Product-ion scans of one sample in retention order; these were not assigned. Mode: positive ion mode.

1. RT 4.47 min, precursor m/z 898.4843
m, 10–30 %: 299.1543,303.1512,412.2399,415.2336,441.1904,486.2135,785.3995. s, 30–70 %: 270.1608,298.1545,713.3873,898.4826. vs, > 70 %: 302.1497,411.2377,712.3825.

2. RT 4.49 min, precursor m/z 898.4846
m, 10–30 %: 303.1531,412.2408,415.2326,441.1912,486.2141,785.4026,870.4941. s, 30–70 %: 270.1597,298.1566,713.3882,898.4878. vs, > 70 %: 302.1493,411.2374,712.3831.

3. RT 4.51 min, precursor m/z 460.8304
w, ≤ 10 %: 118.1273,186.1714. m, 10–30 %: 212.1492,216.1799,298.2121,325.2303,337.1518,409.2810. s, 30–70 %: 183.1517,185.1659,213.1614. vs, > 70 %: 211.1450,215.1765,324.2277.

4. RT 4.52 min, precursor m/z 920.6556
m, 10–30 %: 213.1597,298.2141,325.2260,410.2856,508.3479,522.3625,536.3759,622.4386. s, 30–70 %: 211.1456,324.2282,621.4318,706.4868,707.4934. vs, > 70 %: 409.2806.

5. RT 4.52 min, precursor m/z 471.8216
w, ≤ 10 %: 160.1177,185.1062,185.1369,201.1638,233.1638,285.1910,388.2671,389.2697,411.2681. m, 10–30 %: 100.1178,185.1647,213.1608,302.2198. vs, > 70 %: 114.1322.

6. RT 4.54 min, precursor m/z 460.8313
m, 10–30 %: 118.1264,279.0677,298.2142,325.2255,409.2834. s, 30–70 %: 183.1497,185.1677,213.1594,337.1525,370.1046,388.1183. vs, > 70 %: 211.1457,215.1771,324.2285.

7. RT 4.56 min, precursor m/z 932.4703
m, 10–30 %: 303.1558,304.1453,333.1406,415.2367,441.1895,446.2257,486.2162,904.4710. s, 30–70 %: 332.1388,747.3721,932.4694. vs, > 70 %: 302.1497,445.2220,746.3671.

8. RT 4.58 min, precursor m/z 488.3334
w, ≤ 10 %: 118.1257,201.1600,267.1815,450.2680. m, 10–30 %: 183.1520,216.1789,269.1694,353.2167,354.2204. s, 30–70 %: 169.1004,211.1449,324.2279. vs, > 70 %: 215.1761,268.1646.

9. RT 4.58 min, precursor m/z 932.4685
m, 10–30 %: 303.1530,333.1463,415.2325,441.1908,446.2237,748.3695,904.4698,932.4726. s, 30–70 %: 304.1422,747.3674. vs, > 70 %: 302.1493,332.1386,445.2218,746.3678.

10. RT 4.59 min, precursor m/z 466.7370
m, 10–30 %: 157.0774,159.0930,185.1326,187.1482,199.1490,305.1472,405.3115. s, 30–70 %: 188.0711,201.1628,302.1468,445.2234. vs, > 70 %: 159.1165,304.1452,332.1378.

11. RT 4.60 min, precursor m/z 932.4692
m, 10–30 %: 303.1533,333.1419,415.2348,441.1905,486.2145,904.4827,932.4694. s, 30–70 %: 304.1432,446.2271,747.3728. vs, > 70 %: 302.1490,332.1390,445.2215,746.3649.

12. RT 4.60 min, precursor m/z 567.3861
w, ≤ 10 %: 221.0782,325.2300. m, 10–30 %: 183.1512,211.1424,216.1800,328.2033,427.2719,511.3198,527.3337. s, 30–70 %: 214.1190,324.2271,327.2027,426.2690. vs, > 70 %: 215.1761.

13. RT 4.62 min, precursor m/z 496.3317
w, ≤ 10 %: 118.1274,283.1792,285.1625,325.2281. m, 10–30 %: 167.0840,183.1507,185.0942,216.1799,266.1491,324.2275,369.2112. s, 30–70 %: 211.1447,284.1598. vs, > 70 %: 215.1761.

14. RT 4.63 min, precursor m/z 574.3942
w, ≤ 10 %: 197.1658,229.1351,526.3409. m, 10–30 %: 118.1284,183.1508,211.1468,216.1794,324.2271,342.2203,525.3391. s, 30–70 %: 228.1350,341.2183,440.2849. vs, > 70 %: 215.1763.

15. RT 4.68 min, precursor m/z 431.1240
w, ≤ 10 %: 157.1191,173.1316,191.0406,346.0627. m, 10–30 %: 188.0790,225.0234,306.2125,314.0686,343.0743,400.0983. s, 30–70 %: 209.0020,224.0225,352.0981. vs, > 70 %: 399.0948.

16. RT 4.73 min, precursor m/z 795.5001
m, 10–30 %: 213.1572,229.1532,272.1375,298.2092,385.2173,484.2911,567.3486,568.3306. s, 30–70 %: 384.2119,482.3011,483.2841. vs, > 70 %: 270.1473,271.1328,383.2286.

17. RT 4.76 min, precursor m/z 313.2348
w, ≤ 10 %: 128.0499,147.0736,183.1163,186.1125,211.1129,213.0860,245.0920,246.0903. m, 10–30 %: 107.0543,148.0800,176.0703,218.1016. vs, > 70 %: 217.0979,313.2350.

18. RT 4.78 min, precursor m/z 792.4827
w, ≤ 10 %: 293.0958,384.2120,482.2885,483.2837,713.3755. m, 10–30 %: 245.0888,298.1583,302.1498,402.2741,529.3720,530.3806,712.3789,792.4796. vs, > 70 %: 114.1319.

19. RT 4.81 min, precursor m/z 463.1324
m, 10–30 %: 191.1051,209.0388,211.1471,253.0974,283.1061,284.0781,299.1084,348.0841,379.0752. s, 30–70 %: 241.0083,347.0840,378.0671. vs, > 70 %: 346.0776,375.0757.

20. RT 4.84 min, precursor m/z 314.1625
m, 10–30 %: 111.0617,125.0771,148.0748,176.0710,189.0813,219.1095,246.0989. s, 30–70 %: 146.0638,160.0773,189.1036,203.0828,218.1035,245.0919. vs, > 70 %: 217.0976.

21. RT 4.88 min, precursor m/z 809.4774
m, 10–30 %: 257.1153,289.1908,303.1519,337.1512,370.1973,440.2580,515.3558,525.3168. s, 30–70 %: 302.1533,402.2757,455.2486,497.3151,529.3713. vs, > 70 %: 114.1331.

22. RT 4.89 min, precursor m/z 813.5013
m, 10–30 %: 221.0826,227.1736,281.1396,302.1453,403.2799,412.2322,515.3594,525.3171,746.4800,810.4902,813.5048. s, 30–70 %: 289.1914,402.2736. vs, > 70 %: 114.1320.

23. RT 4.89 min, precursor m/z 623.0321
w, ≤ 10 %: 289.9435,351.9607,353.9569. m, 10–30 %: 331.9532,393.9693,413.9778,415.9709,455.9870,475.9929,541.0114. s, 30–70 %: 477.9881,558.0165. vs, > 70 %: 540.0060,623.0310.

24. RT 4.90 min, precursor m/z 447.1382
w, ≤ 10 %: 268.0789,269.0937. m, 10–30 %: 338.1563,445.3123. vs, > 70 %: 337.1520.

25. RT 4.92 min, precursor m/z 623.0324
w, ≤ 10 %: 289.9412,351.9616,457.9810. m, 10–30 %: 331.9539,393.9691,413.9769,415.9721,455.9857,475.9909,541.0096. s, 30–70 %: 477.9888,558.0161. vs, > 70 %: 540.0059,623.0318.

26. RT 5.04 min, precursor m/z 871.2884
w, ≤ 10 %: 385.1490,447.1380. m, 10–30 %: 338.1547,384.1470. vs, > 70 %: 337.1515.

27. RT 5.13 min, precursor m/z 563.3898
m, 10–30 %: 171.1184,171.1954,175.0770,217.1229,227.1111,235.1359,242.1145,263.1255,348.1995. s, 30–70 %: 203.0705,221.0838,245.1167. vs, > 70 %: 142.1620,170.1927.

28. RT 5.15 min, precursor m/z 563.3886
w, ≤ 10 %: 143.1671,189.0424,189.1269,203.0715,207.0499,217.1232,245.1214,366.2067,545.3782. m, 10–30 %: 171.1951,221.0821,348.2007. vs, > 70 %: 142.1621,170.1922.

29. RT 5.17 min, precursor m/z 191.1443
w, ≤ 10 %: 103.0582,108.0582,122.0724,149.0984. m, 10–30 %: 135.0841. s, 30–70 %: 121.0692. vs, > 70 %: 107.0543.

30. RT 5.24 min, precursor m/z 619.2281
w, ≤ 10 %: 541.0067. m, 10–30 %: 221.0822,303.1219,339.0960,393.9706,413.9764,415.9740,455.9875,475.9938,583.2516. s, 30–70 %: 477.9881,558.0167. vs, > 70 %: 540.0062,619.2285.

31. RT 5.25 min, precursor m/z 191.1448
w, ≤ 10 %: 103.0585,105.0743,108.0570,119.0517,122.0729,131.0506,135.0822,149.0979. m, 10–30 %: 132.0616,133.0678,146.0759,161.0993. s, 30–70 %: 121.0691. vs, > 70 %: 107.0545.

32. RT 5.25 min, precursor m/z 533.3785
w, ≤ 10 %: 171.1970,183.1493,184.0759,211.1469,256.1323,270.1477,318.1866,336.2085,369.2259. m, 10–30 %: 143.1650. s, 30–70 %: 142.1615. vs, > 70 %: 170.1924.

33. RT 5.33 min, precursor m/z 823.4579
w, ≤ 10 %: 128.0718,148.0508,284.1612,285.1662,287.0547,456.2514. m, 10–30 %: 258.1169,342.2010,369.2122,371.2012. s, 30–70 %: 257.1136,455.2476. vs, > 70 %: 147.0469,370.1980.

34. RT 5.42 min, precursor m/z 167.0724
w, ≤ 10 %: 96.0589,103.0100,109.0314,111.0484,122.0325,122.0474,124.0540,134.0372,149.0606,162.0466. m, 10–30 %: 151.0799. s, 30–70 %: 95.0548,123.0475. vs, > 70 %: 121.0321.

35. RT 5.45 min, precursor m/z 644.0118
w, ≤ 10 %: 142.0883,159.0931,177.0590,211.1421,222.0710,270.1489,271.1246,273.1469,333.1961,355.1960,384.2237. m, 10–30 %: 332.1888,335.2189. vs, > 70 %: 331.1891.

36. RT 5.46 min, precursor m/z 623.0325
w, ≤ 10 %: 289.9430,351.9594,457.9831. m, 10–30 %: 331.9538,393.9699,413.9763,415.9723,455.9867,475.9925,541.0070. s, 30–70 %: 477.9886,558.0167. vs, > 70 %: 540.0060,623.0325.

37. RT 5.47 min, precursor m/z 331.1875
w, ≤ 10 %: 109.1075,122.0383,135.1242,145.0974,152.9992,160.0731,165.0940,173.1279,175.1560,295.1235. m, 10–30 %: 121.0333,149.0636,291.1508. vs, > 70 %: 331.1866.

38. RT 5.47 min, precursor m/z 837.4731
w, ≤ 10 %: 256.1298. m, 10–30 %: 102.0609,270.1418,272.1348,327.1644,356.2149,369.2133,370.2015,383.2263,385.2116,470.2606. s, 30–70 %: 469.2663. vs, > 70 %: 271.1301,384.2138.

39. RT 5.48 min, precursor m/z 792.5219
w, ≤ 10 %: 184.0730,201.1584,215.1775,242.1133,257.1337,268.1673,331.1949,356.1979,369.2079,437.1829,790.5046. m, 10–30 %: 256.1328,355.1984. vs, > 70 %: 792.5227.

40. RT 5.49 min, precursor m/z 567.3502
w, ≤ 10 %: 197.1301,242.1475,256.1271,271.1520,324.2261,369.2125. m, 10–30 %: 101.0756,114.0975,142.0897,183.1517,211.1467,282.1824,383.2233. vs, > 70 %: 270.1434.

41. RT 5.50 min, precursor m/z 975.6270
w, ≤ 10 %: 142.0889,355.2293,426.2698,484.2995. m, 10–30 %: 271.1466,324.2261,384.2283,409.2791,483.2994,568.3528. vs, > 70 %: 270.1443,383.2284,482.2960,567.3506.

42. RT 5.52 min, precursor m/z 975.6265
w, ≤ 10 %: 101.0780,211.1476,369.2079. m, 10–30 %: 271.1469,282.1779,318.3013,384.2259,409.2725,483.2995. s, 30–70 %: 383.2271,568.3473. vs, > 70 %: 270.1456,482.2960,567.3516.

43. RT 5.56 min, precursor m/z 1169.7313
w, ≤ 10 %: 1167.7112. vs, > 70 %: 1169.7341.

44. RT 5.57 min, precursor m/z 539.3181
w, ≤ 10 %: 114.0586,131.0855,183.1511,214.1533,242.1534,327.2018,481.2327. m, 10–30 %: 101.0774,211.1449,214.1207,243.1167,270.1445,355.1951. vs, > 70 %: 242.1144.

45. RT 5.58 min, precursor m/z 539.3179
w, ≤ 10 %: 183.1506,214.1529,242.1505,243.1175,327.1999. m, 10–30 %: 101.0769,114.0607,211.1472,256.1278,270.1460,324.2232,355.1957,383.2236. vs, > 70 %: 242.1149.

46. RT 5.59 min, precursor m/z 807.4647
m, 10–30 %: 242.1150,256.1285,268.1658,270.1441,284.1593,328.1868,342.2005,355.1939,369.2105,441.2311. s, 30–70 %: 356.1815,370.1989,455.2505. vs, > 70 %: 257.1130.

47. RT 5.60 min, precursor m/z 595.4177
m, 10–30 %: 215.1767,256.1298,311.2175,337.2726,383.2270,395.2669. s, 30–70 %: 169.1352,183.1509,201.1614,211.1455,270.1467,324.2270. vs, > 70 %: 197.1295,310.2126.

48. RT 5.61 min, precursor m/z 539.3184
m, 10–30 %: 114.0962,212.1495,215.1384,242.1124,243.1307,270.1445,409.2791. s, 30–70 %: 142.0903,256.1289,324.2282,384.2117. vs, > 70 %: 183.1495,211.1446,271.1293.

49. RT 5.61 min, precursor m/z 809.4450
m, 10–30 %: 270.1469,284.1611,327.1999,353.2203,369.2092,370.2021,441.2473,455.2509. s, 30–70 %: 242.1141,256.1295,257.1143,356.1865,440.2477. vs, > 70 %: 355.1952.

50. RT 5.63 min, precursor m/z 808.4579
w, ≤ 10 %: 128.0739,228.1359,284.1618,327.2023,369.2109,370.1991,455.2502. m, 10–30 %: 242.1134,257.1187,356.1948,441.2513. s, 30–70 %: 440.2503. vs, > 70 %: 256.1296,355.1970.

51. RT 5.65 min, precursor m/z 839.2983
w, ≤ 10 %: 241.0081,271.1288,338.1518,363.0791,384.2126,433.1401,469.2657. m, 10–30 %: 337.1508,432.1452. vs, > 70 %: 431.1416.

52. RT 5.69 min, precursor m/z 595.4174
w, ≤ 10 %: 169.1368,201.1611,212.1457,255.1717,368.2543,395.2634. m, 10–30 %: 187.1463,197.1292,310.2108,325.2280,409.2803. s, 30–70 %: 183.1505. vs, > 70 %: 211.1444,324.2277.

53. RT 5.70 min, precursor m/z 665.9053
m, 10–30 %: 211.1446,257.1109,268.1648,272.1322,284.1596,324.2274,369.2119,370.1989,385.2141,409.2797. s, 30–70 %: 353.2161,469.2660. vs, > 70 %: 271.1294,384.2118.

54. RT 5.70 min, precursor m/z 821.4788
m, 10–30 %: 268.1676,270.1457,284.1617,337.2710,342.2031,369.2107,383.2291,385.2139. s, 30–70 %: 257.1129,384.2112,455.2465,469.2658. vs, > 70 %: 271.1292,370.1968.

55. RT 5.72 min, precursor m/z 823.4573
m, 10–30 %: 142.0900,270.1443,284.1582,342.2017,371.1995,383.2294,384.2115,456.2536,469.2649. s, 30–70 %: 257.1136,369.2132,455.2480. vs, > 70 %: 271.1291,370.1963.

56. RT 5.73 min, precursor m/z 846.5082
m, 10–30 %: 327.1649,427.2390,509.3060,626.4215,640.3513,710.3801,795.4357. s, 30–70 %: 296.1967,341.1802,381.2490,613.4135,639.3452. vs, > 70 %: 426.2330,612.4085.

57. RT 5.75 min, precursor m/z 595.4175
m, 10–30 %: 169.1355,183.1528,198.1310,201.1610,215.1738,270.1476,311.2162,324.2293,355.1953. s, 30–70 %: 211.1445,242.1141,395.2640. vs, > 70 %: 197.1302,310.2120.

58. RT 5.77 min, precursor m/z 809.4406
w, ≤ 10 %: 128.0747,256.1295,355.1962,455.2523. m, 10–30 %: 258.1172,284.1620,328.1844,357.1854,369.2118,370.1999,442.2370. s, 30–70 %: 441.2338. vs, > 70 %: 257.1134,356.1810.

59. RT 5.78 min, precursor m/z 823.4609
w, ≤ 10 %: 469.2669. m, 10–30 %: 128.0738,258.1150,271.1316,284.1584,342.2004,371.1981. s, 30–70 %: 256.1301,270.1458,454.2649,455.2494. vs, > 70 %: 257.1140,369.2135,370.1975.

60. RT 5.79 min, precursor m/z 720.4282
s, 30–70 %: 201.1615,257.1142,271.1297,324.2286,355.1958,370.2022,384.2127,409.2799,440.2493,441.2421,455.2506,469.2642. vs, > 70 %: 256.1295,369.2116.

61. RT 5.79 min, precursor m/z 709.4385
m, 10–30 %: 256.1302,284.1602,310.2104,342.2027,371.1996,409.2826,441.2316. s, 30–70 %: 201.1613,356.1806,395.2646,455.2495. vs, > 70 %: 257.1133,369.2134,370.1974.

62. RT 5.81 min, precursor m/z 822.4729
w, ≤ 10 %: 128.0745,242.1504,270.1449,271.1295,284.1596,327.2014,341.2165. m, 10–30 %: 257.1270,370.2110,455.2648. s, 30–70 %: 454.2646. vs, > 70 %: 256.1292,369.2118.

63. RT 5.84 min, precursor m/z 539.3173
w, ≤ 10 %: 104.1121,146.9848,200.1389,228.1356,270.1452,327.2005,337.2723,356.1983. m, 10–30 %: 101.0765,128.0739,257.1321,483.2468. s, 30–70 %: 355.1966. vs, > 70 %: 256.1291.

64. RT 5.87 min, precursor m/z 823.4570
w, ≤ 10 %: 142.0894,256.1302,257.1145,270.1437,356.1805. m, 10–30 %: 272.1319,284.1601,342.2029,369.2119,371.1996,456.2534. s, 30–70 %: 455.2493. vs, > 70 %: 271.1289,370.1964.

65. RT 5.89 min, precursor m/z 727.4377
m, 10–30 %: 272.1305,369.2128,371.1996,456.2518,617.3975,632.4168. s, 30–70 %: 201.1610,257.1130,384.2114,469.2632,631.4143. vs, > 70 %: 271.1292,370.1960,455.2482.

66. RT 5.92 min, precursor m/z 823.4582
w, ≤ 10 %: 128.0742,266.1502,343.2050,454.2647. m, 10–30 %: 258.1168,270.1447,284.1599,342.2018,369.2120,371.1991,456.2520. s, 30–70 %: 455.2486. vs, > 70 %: 257.1133,370.1965.

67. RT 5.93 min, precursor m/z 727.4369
m, 10–30 %: 270.1442,342.2012,371.1998,383.2275,409.2798,456.2523,468.2792,632.4172. s, 30–70 %: 201.1607,369.2123. vs, > 70 %: 257.1132,370.1966,455.2482,631.4141.

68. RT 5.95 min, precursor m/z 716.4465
m, 10–30 %: 201.1606,258.1163,284.1601,342.2014,371.1996,410.2823,456.2524,692.4345. s, 30–70 %: 324.2272,369.2123,409.2798. vs, > 70 %: 257.1133,370.1971,455.2492.

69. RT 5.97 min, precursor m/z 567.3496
w, ≤ 10 %: 114.0957,197.1291,224.1377,256.1267,341.2216,384.2305,482.2936. m, 10–30 %: 101.0764,142.0902,214.1561,242.1526,271.1505,383.2292. vs, > 70 %: 270.1444.

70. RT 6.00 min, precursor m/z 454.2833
w, ≤ 10 %: 201.1626. m, 10–30 %: 101.0762,142.0901,189.1691,203.1801,242.1485,257.1199,271.1435,282.2795,314.2793. s, 30–70 %: 128.0746,256.1304,270.1456. vs, > 70 %: 313.2726.

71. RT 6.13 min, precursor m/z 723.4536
m, 10–30 %: 215.1766,271.1285,284.1611,342.2015,371.1990,384.2101,456.2524,692.4340. s, 30–70 %: 324.2269,369.2121,409.2796. vs, > 70 %: 257.1136,370.1971,455.2487.

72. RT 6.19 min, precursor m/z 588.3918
m, 10–30 %: 142.0896,183.1511,215.1764,271.1479,325.2306,384.2309,483.2980. s, 30–70 %: 201.1608,211.1453,383.2274,409.2794,482.2960. vs, > 70 %: 270.1447,324.2274.

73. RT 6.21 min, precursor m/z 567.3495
w, ≤ 10 %: 114.0961,384.2209,482.2971. m, 10–30 %: 128.0739,142.0898,214.1571,242.1481,257.1324,271.1465,369.2132,383.2295. s, 30–70 %: 101.0756. vs, > 70 %: 256.1292,270.1449.

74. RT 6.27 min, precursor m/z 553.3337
w, ≤ 10 %: 214.1570,242.1504,341.2180,370.2151,468.2819. m, 10–30 %: 101.0763,128.0742,257.1319,369.2130. vs, > 70 %: 256.1292.

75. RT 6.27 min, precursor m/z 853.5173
m, 10–30 %: 256.1289,296.1965,441.2516,469.2656,509.3086,654.3636,724.4009. s, 30–70 %: 355.1976,381.2478,613.4114,653.3620,809.4525. vs, > 70 %: 440.2494,612.4072.

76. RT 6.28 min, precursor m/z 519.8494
m, 10–30 %: 118.1263,184.1714,270.1894,271.1384,271.1755,299.1732,328.1964,340.2578,356.1902,441.2789,453.3077. s, 30–70 %: 368.2534. vs, > 70 %: 212.1654,269.1861.

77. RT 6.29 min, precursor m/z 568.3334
w, ≤ 10 %: 214.1563,243.1341,257.1160. m, 10–30 %: 101.0757,102.0603,114.0955,256.1281,272.1327,369.2126,383.2275,384.2124. s, 30–70 %: 142.0895,270.1450. vs, > 70 %: 271.1292.

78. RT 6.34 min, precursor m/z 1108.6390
w, ≤ 10 %: 669.3840,910.5013,1108.6414. m, 10–30 %: 256.1295,441.2523,568.3080,739.4177,824.4687. s, 30–70 %: 355.1966,668.3797,738.4137,823.4686. vs, > 70 %: 440.2490,667.3773.

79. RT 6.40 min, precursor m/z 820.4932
w, ≤ 10 %: 142.0896,353.2180,454.2641. m, 10–30 %: 256.1292,257.1135,268.1663,271.1323,369.2130,370.1989,384.2188,469.2750. s, 30–70 %: 468.2797. vs, > 70 %: 270.1445,383.2270.

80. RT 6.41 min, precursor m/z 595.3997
m, 10–30 %: 183.1506,325.2304,410.2823,483.2975,567.3494. s, 30–70 %: 211.1452,256.1291,270.1444,369.2117,383.2276,409.2795,482.2962. vs, > 70 %: 215.1761,324.2270.

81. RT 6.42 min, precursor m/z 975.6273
w, ≤ 10 %: 257.1334,324.2262,384.2292,484.3008. m, 10–30 %: 270.1452,370.2145,383.2274,409.2790,483.2982,568.3513. s, 30–70 %: 256.1291. vs, > 70 %: 369.2120,482.2968,567.3491.

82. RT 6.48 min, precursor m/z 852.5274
m, 10–30 %: 256.1289,296.1955,441.2504,509.3059,612.4066,654.3645,724.3985. s, 30–70 %: 355.1958,381.2477,627.4255,653.3606,809.4515. vs, > 70 %: 440.2483,626.4229.

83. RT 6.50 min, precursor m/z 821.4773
w, ≤ 10 %: 102.0612,169.0994,257.1135,370.1970. m, 10–30 %: 142.0895,268.1659,272.1323,353.2184,356.2173,385.2161,470.2686. s, 30–70 %: 469.2651. vs, > 70 %: 271.1292,384.2122.

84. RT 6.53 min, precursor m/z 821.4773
w, ≤ 10 %: 270.1452,455.2491. m, 10–30 %: 142.0889,257.1140,268.1664,272.1327,353.2177,356.2148,370.1960,385.2153,470.2650. s, 30–70 %: 469.2652. vs, > 70 %: 271.1288,384.2120.

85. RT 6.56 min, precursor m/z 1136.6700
w, ≤ 10 %: 270.1460,1033.6082. m, 10–30 %: 441.2535,568.3081,654.3632,740.4229,851.5017,852.4995,1136.6768. s, 30–70 %: 355.1971,653.3613,739.4179. vs, > 70 %: 440.2488,738.4150.

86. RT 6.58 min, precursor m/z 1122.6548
w, ≤ 10 %: 256.1296,369.2122,924.5161. m, 10–30 %: 355.1975,455.2676,582.3234,682.3958,753.4338,838.4876,1122.6554. s, 30–70 %: 752.4308,837.4851. vs, > 70 %: 454.2644,681.3929.

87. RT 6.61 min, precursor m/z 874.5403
m, 10–30 %: 256.1294,296.1951,381.2482,442.2648,455.2673,509.3058,627.4266,648.4053,682.3952,837.4846. s, 30–70 %: 355.1970,681.3930. vs, > 70 %: 454.2647,626.4234.

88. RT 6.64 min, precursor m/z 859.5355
m, 10–30 %: 356.1999,440.2483,455.2674,509.3080,612.4060,823.4718. s, 30–70 %: 256.1295,296.1959,355.1975,381.2484,627.4246,667.3780. vs, > 70 %: 454.2642,626.4215.

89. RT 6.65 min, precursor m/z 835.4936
w, ≤ 10 %: 102.0615,169.0998,328.1851. m, 10–30 %: 142.0894,272.1334,282.1818,356.2164,367.2336,385.2143,470.2684. s, 30–70 %: 469.2652. vs, > 70 %: 271.1288,384.2121.

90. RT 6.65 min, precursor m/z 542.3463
m, 10–30 %: 107.0911,145.1051,147.1203,155.0887,161.0979,183.1176,191.1080,197.1342,377.3193. s, 30–70 %: 134.0485,187.1130. vs, > 70 %: 157.1045,173.0980,175.1144.

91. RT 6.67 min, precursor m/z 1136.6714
w, ≤ 10 %: 270.1430,356.1990,740.4201. m, 10–30 %: 441.2517,568.3078,654.3639,852.5035,1136.6715. s, 30–70 %: 355.1962,739.4183,851.5010. vs, > 70 %: 440.2495,653.3622,738.4155.

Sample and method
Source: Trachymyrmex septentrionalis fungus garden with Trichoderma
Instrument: impact
Extract: dichloromethane-methanol 2:1
Treatment: Trichoderma sp. JKS1884
Material: fungus garden
Dataset: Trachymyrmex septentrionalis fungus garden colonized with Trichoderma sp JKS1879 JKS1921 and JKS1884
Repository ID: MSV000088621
